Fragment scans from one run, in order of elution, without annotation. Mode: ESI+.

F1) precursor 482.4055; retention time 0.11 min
MAIN PEAKS: m/z 133.083 283.174 465.377 482.407
OTHER PEAKS: m/z 89.061 177.114 195.123 221.136 223.071 239.154 281.046 282.276 353.180 358.950 409.161 421.982

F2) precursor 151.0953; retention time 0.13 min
MAIN PEAKS: m/z 89.055 100.926 134.090
OTHER PEAKS: m/z 74.961 77.035 106.058 107.075 108.050 123.072 133.078 134.058

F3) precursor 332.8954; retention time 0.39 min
MAIN PEAKS: m/z 136.940 234.917 332.894

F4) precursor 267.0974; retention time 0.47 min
MAIN PEAKS: m/z 94.931 98.984 146.915 166.955 168.950 194.114 207.194 231.166 249.176
OTHER PEAKS: m/z 114.894 121.063 121.073 160.880 206.930

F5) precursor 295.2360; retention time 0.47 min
MAIN PEAKS: m/z 114.893 136.940 195.036 222.147 237.082 295.237
OTHER PEAKS: m/z 58.069 67.056 81.072 94.930 112.897 114.948 116.967 123.117 156.103 157.050 158.055 161.098 162.094 182.189 194.155 201.053 203.096 204.099 212.976 250.863 277.220 278.118

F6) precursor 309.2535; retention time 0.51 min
MAIN PEAKS: m/z 123.117 236.165 292.201 309.251
OTHER PEAKS: m/z 112.898 125.071 170.120 208.139 208.147 209.125 218.128

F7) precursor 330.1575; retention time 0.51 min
MAIN PEAKS: m/z 330.158
OTHER PEAKS: m/z 91.056 99.042 109.102 149.024 183.136 205.082 217.015 277.218 295.223 295.237 313.144

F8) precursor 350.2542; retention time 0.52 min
MAIN PEAKS: m/z 59.063 333.197 350.252
OTHER PEAKS: m/z 67.053 122.965 195.035 224.138 252.136 276.131 277.192 290.072 292.194 308.189

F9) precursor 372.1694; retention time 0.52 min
MAIN PEAKS: m/z 372.167
OTHER PEAKS: m/z 114.091 355.108 356.205

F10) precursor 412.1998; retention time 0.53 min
MAIN PEAKS: m/z 412.201
OTHER PEAKS: m/z 217.016

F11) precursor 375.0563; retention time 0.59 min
MAIN PEAKS: m/z 222.788 222.893 227.170 232.988 314.904 358.259 360.218

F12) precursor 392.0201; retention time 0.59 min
MAIN PEAKS: m/z 374.245 376.259
OTHER PEAKS: m/z 57.071 201.933 293.189 375.240

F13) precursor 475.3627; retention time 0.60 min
MAIN PEAKS: m/z 59.063 376.258 475.362
OTHER PEAKS: m/z 60.064 100.112 302.187 358.255 415.206 433.222

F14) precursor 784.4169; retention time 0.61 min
MAIN PEAKS: m/z 376.257 398.241
OTHER PEAKS: m/z 374.246 390.267 393.283 408.293 784.418

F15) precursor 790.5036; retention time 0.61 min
MAIN PEAKS: m/z 414.214 415.218
OTHER PEAKS: m/z 387.179

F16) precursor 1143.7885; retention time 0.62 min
MAIN PEAKS: m/z 376.259 393.285 751.510 768.536 1143.782

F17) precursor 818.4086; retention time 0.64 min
MAIN PEAKS: m/z 387.178 415.210 432.236 818.408
OTHER PEAKS: m/z 119.085 281.137 404.206 442.259

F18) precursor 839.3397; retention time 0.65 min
MAIN PEAKS: m/z 425.133 453.165
OTHER PEAKS: m/z 839.335

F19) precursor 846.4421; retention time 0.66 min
MAIN PEAKS: m/z 415.211 432.236 846.437
OTHER PEAKS: m/z 119.085 135.080 281.138

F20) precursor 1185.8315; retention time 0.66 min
MAIN PEAKS: m/z 434.312 435.315 810.561 1185.820
OTHER PEAKS: m/z 809.559

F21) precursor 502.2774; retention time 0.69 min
MAIN PEAKS: m/z 88.078 415.219 502.282
OTHER PEAKS: m/z 119.087 127.039 281.135 398.057 415.235

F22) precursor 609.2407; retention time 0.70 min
MAIN PEAKS: m/z 195.036 609.241
OTHER PEAKS: m/z 116.969 414.208 415.215

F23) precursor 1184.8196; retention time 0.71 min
MAIN PEAKS: m/z 434.313 809.565 1184.817

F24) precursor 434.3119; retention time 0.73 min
MAIN PEAKS: m/z 417.218 434.313
OTHER PEAKS: m/z 59.063 107.085 119.087 120.090 121.092 129.056 135.081 136.085 282.140 283.144 318.179 374.245 376.261 416.218

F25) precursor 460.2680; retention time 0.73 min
MAIN PEAKS: m/z 119.086 415.215 460.266
OTHER PEAKS: m/z 133.070 135.083 281.137 295.117 392.246 392.265 443.212

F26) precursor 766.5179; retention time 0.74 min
MAIN PEAKS: m/z 374.241 376.260 393.285 749.489
OTHER PEAKS: m/z 375.081 415.212 421.080 766.512

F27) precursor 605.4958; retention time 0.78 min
MAIN PEAKS: m/z 230.247 605.496
OTHER PEAKS: m/z 207.104 264.162

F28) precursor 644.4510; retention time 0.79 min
MAIN PEAKS: m/z 230.247 644.452
OTHER PEAKS: m/z 450.306

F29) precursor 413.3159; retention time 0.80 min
MAIN PEAKS: m/z 232.984 293.007 311.016 340.229 413.318
OTHER PEAKS: m/z 59.066 123.119 133.061 133.069 146.871 148.890 171.126 250.991 250.997 270.955 274.183 321.283 334.914 352.963 353.018 353.165 396.260

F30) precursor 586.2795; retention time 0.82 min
MAIN PEAKS: m/z 195.036 586.282
OTHER PEAKS: m/z 116.966 134.979 308.194 392.253

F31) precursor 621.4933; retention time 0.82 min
MAIN PEAKS: m/z 230.248 621.494
OTHER PEAKS: m/z 361.274 392.251

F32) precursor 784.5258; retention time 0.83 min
MAIN PEAKS: m/z 376.259 392.253 393.285 784.527
OTHER PEAKS: m/z 374.243 767.505

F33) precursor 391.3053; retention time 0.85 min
MAIN PEAKS: m/z 149.023 289.178 373.229 374.243 391.306
OTHER PEAKS: m/z 57.074 59.063 116.969 167.032 195.041 249.121 306.182 307.186 317.180 318.246 330.960 373.035 374.276

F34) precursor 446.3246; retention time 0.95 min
MAIN PEAKS: m/z 446.326
OTHER PEAKS: m/z 59.064 60.084 85.029 119.088 133.099 239.134 344.224 373.262 376.320 386.036 386.199 386.221 428.894 429.210 429.228 429.292

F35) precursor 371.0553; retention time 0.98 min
MAIN PEAKS: m/z 59.064 116.965 195.030 268.270 371.054
OTHER PEAKS: m/z 195.042 211.205 293.012 311.008

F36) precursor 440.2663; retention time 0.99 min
MAIN PEAKS: m/z 180.978 311.114 423.243 440.273
OTHER PEAKS: m/z 57.073 71.087 99.006 101.018 149.900 198.986 198.996

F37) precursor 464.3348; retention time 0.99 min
MAIN PEAKS: m/z 382.110 447.306 464.341
OTHER PEAKS: m/z 59.061 196.034 343.016 366.404 429.080 429.258 447.271 447.347

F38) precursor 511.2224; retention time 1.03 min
MAIN PEAKS: m/z 393.147 511.222
OTHER PEAKS: m/z 83.057 119.083 163.076 175.016 215.040 390.974 408.987 433.171

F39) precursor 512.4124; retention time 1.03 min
MAIN PEAKS: m/z 215.049 227.204 318.303 327.196 393.140 394.144 434.177 452.207 468.224 495.369 495.392 512.412
OTHER PEAKS: m/z 89.060 133.088 177.110 200.237 316.102 334.118 483.241

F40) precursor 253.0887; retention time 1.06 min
MAIN PEAKS: m/z 59.062 116.967 195.035
OTHER PEAKS: m/z 134.978 152.989 253.088

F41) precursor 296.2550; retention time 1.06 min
MAIN PEAKS: m/z 149.023 166.006 195.036 279.155 279.234 296.257
OTHER PEAKS: m/z 57.072 87.042 116.968 121.033 158.936 162.105 173.133 184.021 196.040 205.085 223.092 238.085 240.083 261.215 278.252 279.184

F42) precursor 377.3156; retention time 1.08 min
MAIN PEAKS: m/z 256.964 274.975 304.227 377.313
OTHER PEAKS: m/z 123.116 196.919 214.952 292.978

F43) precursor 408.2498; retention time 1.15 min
MAIN PEAKS: m/z 306.176 372.222 390.240 408.249
OTHER PEAKS: m/z 57.071 195.118 205.094 222.127 223.105 306.201 324.194 391.280 391.343

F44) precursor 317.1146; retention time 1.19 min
MAIN PEAKS: m/z 196.952 256.960 317.114
OTHER PEAKS: m/z 78.960 86.095 95.088 98.975 152.930 196.916 264.247 274.977 282.143 282.248 282.256

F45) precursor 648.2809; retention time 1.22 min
MAIN PEAKS: m/z 471.130 589.210 631.259 648.284
OTHER PEAKS: m/z 179.046 493.209 586.225 587.174

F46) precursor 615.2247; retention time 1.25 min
MAIN PEAKS: m/z 455.104 495.137 573.174 615.231
OTHER PEAKS: m/z 119.089 377.053

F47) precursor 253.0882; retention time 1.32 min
MAIN PEAKS: m/z 59.063 116.968 195.036
OTHER PEAKS: m/z 114.953 134.979 253.087

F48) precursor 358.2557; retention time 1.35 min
MAIN PEAKS: m/z 281.215 309.208 341.096
OTHER PEAKS: m/z 115.040 151.107 152.063 165.067 193.123 221.117 221.128 229.043 247.049 249.189 253.143 256.965 274.974 358.252

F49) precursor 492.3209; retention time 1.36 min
MAIN PEAKS: m/z 251.045 307.112 363.176 419.231 475.297 492.323

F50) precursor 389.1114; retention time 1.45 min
MAIN PEAKS: m/z 116.968 195.036 371.049
OTHER PEAKS: m/z 134.980

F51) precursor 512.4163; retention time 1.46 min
MAIN PEAKS: m/z 133.086 327.197 495.228 512.409
OTHER PEAKS: m/z 89.059 119.087 215.052 377.146

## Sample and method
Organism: Mus musculus
Method: positive ion mode
Genotype: db/m control
Material: Retina
Health: control
Title: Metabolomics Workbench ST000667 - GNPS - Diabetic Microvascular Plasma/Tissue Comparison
